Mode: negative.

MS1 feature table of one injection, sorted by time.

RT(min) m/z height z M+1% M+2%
0.36 442.672 2.4e1 - - -
0.36 218.820 2.3e1 - - -
0.36 509.604 2.1e1 - - -
0.39 298.785 3.7e1 - - -
0.39 143.896 2.5e1 - - -
0.39 222.821 2.0e1 - - -
0.39 742.501 1.2e1 - - -
0.41 166.886 1.9e1 - - -
0.41 270.791 1.6e1 - - -
0.41 219.821 1.4e1 - - -
0.43 102.932 2.1e1 - - -
0.43 148.897 1.9e1 - - -
0.43 692.549 1.6e1 - - -
0.43 237.864 9.7e0 - - -
0.44 447.673 2.4e1 - - -
0.44 393.811 2.2e1 - - -
0.44 101.964 1.0e1 - - -
0.46 362.709 3.6e1 - - -
0.46 163.884 2.1e1 - - -
0.46 216.819 1.9e1 - - -
0.46 378.697 1.6e1 - - -
0.46 581.559 1.4e1 - - -
0.46 405.698 1.4e1 - - -
0.46 651.624 1.4e1 - - -
0.46 430.662 1.0e1 - - -
0.48 508.602 2.5e1 - - -
0.48 441.674 2.4e1 - - -
0.48 557.612 1.5e1 - - -
0.49 298.782 3.7e1 - - -
0.49 450.660 2.5e1 - - -
0.49 509.597 1.8e1 - - -
0.49 438.662 1.7e1 - - -
0.49 148.893 1.7e1 - - -
0.49 429.789 1.6e1 - - -
0.51 298.786 3.3e1 - - -
0.51 364.715 2.9e1 - - -
0.51 247.931 2.8e1 - - -
0.51 137.004 2.4e1 - - -
0.51 312.777 2.2e1 - - -
0.53 299.781 3.8e1 - - -
0.53 217.822 2.3e1 - - -
0.53 274.787 1.8e1 - - -
0.54 270.859 2.7e1 - - -
0.54 595.586 1.7e1 - - -
0.56 448.671 3.2e1 - - -
0.56 240.856 3.0e1 - - -
0.56 142.892 2.0e1 - - -
0.56 188.878 1.8e1 - - -
0.56 391.815 1.7e1 - - -
0.56 394.827 1.6e1 - - -
0.56 666.513 1.3e1 - - -
0.58 242.858 2.1e1 - - -
0.60 364.706 3.8e1 - - -
0.60 365.709 3.2e1 - - -
0.60 258.814 1.0e1 - - -
0.61 361.706 3.4e1 - - -
0.61 442.677 1.9e1 - - -
0.63 309.776 3.0e1 - - -
0.63 446.676 2.4e1 - - -
0.63 236.862 1.5e1 - - -
0.65 474.714 1.5e1 - - -
0.73 190.883 3.6e1 - - -
0.90 544.842 2.7e1 - - -
0.90 756.894 2.5e1 - - -
0.92 242.850 3.4e1 - - -
0.97 246.850 3.4e1 - - -
0.99 404.928 2.2e1 - - -
1.00 486.816 3.8e1 - - -
1.02 340.853 3.2e1 - - -
1.04 330.815 1.8e1 - - -
1.05 397.777 3.5e1 - - -
1.05 146.895 3.5e1 - - -
1.05 247.932 3.1e1 - - -
1.09 212.897 3.8e1 - - -
1.09 145.892 1.7e1 - - -
1.11 322.946 2.8e1 - - -
1.12 466.796 2.7e1 - - -
1.12 140.895 2.4e1 - - -
1.12 376.828 1.7e1 - - -
1.14 144.892 2.7e1 - - -
1.14 243.851 1.8e1 - - -
1.17 163.885 2.1e1 - - -
1.19 440.786 2.2e1 - - -
1.19 404.942 2.2e1 - - -
1.21 307.775 3.8e1 - - -
1.21 299.776 2.8e1 - - -
1.21 310.768 2.7e1 - - -
1.21 309.775 2.0e1 - - -
1.21 429.782 2.0e1 - - -
1.22 532.696 1.6e1 - - -
1.24 300.778 3.2e1 - - -
1.24 190.883 2.0e1 - - -
1.24 142.892 1.2e1 - - -
1.26 143.893 2.6e1 - - -
1.34 231.908 3.7e1 - - -
1.34 374.034 2.8e1 - - -
1.34 301.777 2.8e1 - - -
1.34 166.888 2.2e1 - - -
1.36 137.004 3.5e1 - - -
1.36 564.913 2.1e1 - - -
1.41 412.783 2.9e1 - - -
1.55 360.716 2.9e1 - - -
1.56 626.646 1.8e1 - - -
1.56 237.862 1.6e1 - - -
1.58 163.887 2.0e1 - - -
1.58 145.892 1.7e1 - - -
1.60 363.713 2.8e1 - - -
1.60 219.823 1.4e1 - - -
1.62 368.730 1.9e1 - - -
1.62 394.819 1.7e1 - - -
1.62 418.795 1.7e1 - - -
1.63 184.884 1.5e1 - - -
1.63 372.708 1.1e1 - - -
1.65 699.503 1.1e1 - - -
1.67 526.690 1.1e1 - - -
1.68 361.708 3.4e1 - - -
1.68 359.701 2.0e1 - - -
1.68 489.740 1.6e1 - - -
1.70 363.703 3.1e1 - - -
1.70 238.863 2.0e1 - - -
1.70 358.714 2.0e1 - - -
1.72 146.892 3.1e1 - - -
1.72 450.659 2.5e1 - - -
1.72 394.811 1.8e1 - - -
1.72 178.849 1.5e1 - - -
1.73 144.892 3.1e1 - - -
1.73 166.887 1.8e1 - - -
1.73 401.797 1.5e1 - - -
1.75 143.895 2.6e1 - - -
1.75 496.716 2.3e1 - - -
1.75 220.821 1.9e1 - - -
1.75 670.552 1.0e1 - - -
1.77 298.782 3.0e1 - - -
1.77 192.883 1.0e1 - - -
1.79 142.890 1.8e1 - - -
1.85 137.007 2.9e1 - - -
1.85 440.676 1.3e1 - - -
1.87 242.856 3.3e1 - - -
1.87 190.882 2.6e1 - - -
1.89 144.891 2.4e1 - - -
1.89 166.883 2.1e1 - - -
1.89 234.872 2.0e1 - - -
1.89 357.712 1.2e1 - - -
1.90 238.864 1.8e1 - - -
1.90 184.887 1.4e1 - - -
1.92 301.779 3.5e1 - - -
1.92 322.737 1.5e1 - - -
1.94 137.003 3.5e1 - - -
1.94 244.857 2.7e1 - - -
1.94 245.851 1.6e1 - - -
1.96 214.823 1.1e1 - - -
1.99 163.885 2.3e1 - - -
1.99 508.606 1.9e1 - - -
2.01 190.882 2.6e1 - - -
2.01 483.101 2.2e1 - - -
2.01 143.891 2.0e1 - - -
2.02 102.931 1.7e1 - - -
2.04 429.795 2.4e1 - - -
2.04 242.861 2.0e1 - - -
2.06 303.776 3.6e1 - - -
2.06 309.765 2.3e1 - - -
2.06 145.892 1.9e1 - - -
2.06 188.880 1.6e1 - - -
2.07 240.863 3.5e1 - - -
2.09 368.718 1.9e1 - - -
2.09 584.551 9.1e0 - - -
2.11 594.552 1.4e1 - - -
2.11 391.822 1.2e1 - - -
2.13 247.934 2.3e1 - - -
2.13 429.783 1.9e1 - - -
2.13 237.864 1.5e1 - - -
2.14 246.928 3.5e1 - - -
2.14 240.859 3.0e1 - - -
2.14 220.826 2.3e1 - - -
2.14 442.670 1.3e1 - - -
2.18 218.824 2.2e1 - - -
2.18 296.788 2.0e1 - - -
2.19 502.603 1.3e1 - - -
2.21 531.698 2.1e1 - - -
2.21 270.787 1.1e1 - - -
2.21 357.706 1.0e1 - - -
2.23 166.888 1.7e1 - - -
2.23 295.790 9.7e0 - - -
2.24 301.775 3.7e1 - - -
2.24 220.821 3.5e1 - - -
2.24 242.858 2.4e1 - - -
2.26 361.711 3.4e1 - - -
2.26 396.812 1.6e1 - - -
2.28 270.854 2.3e1 - - -
2.28 188.883 1.8e1 - - -
2.28 511.598 1.4e1 - - -
2.31 202.887 2.0e1 - - -
2.31 219.822 1.9e1 - - -
2.31 503.701 1.7e1 - - -
2.31 358.718 1.5e1 - - -
2.33 244.853 2.5e1 - - -
2.33 312.781 1.6e1 - - -
2.33 214.823 1.2e1 - - -
2.35 401.797 1.7e1 - - -
2.35 217.824 1.5e1 - - -
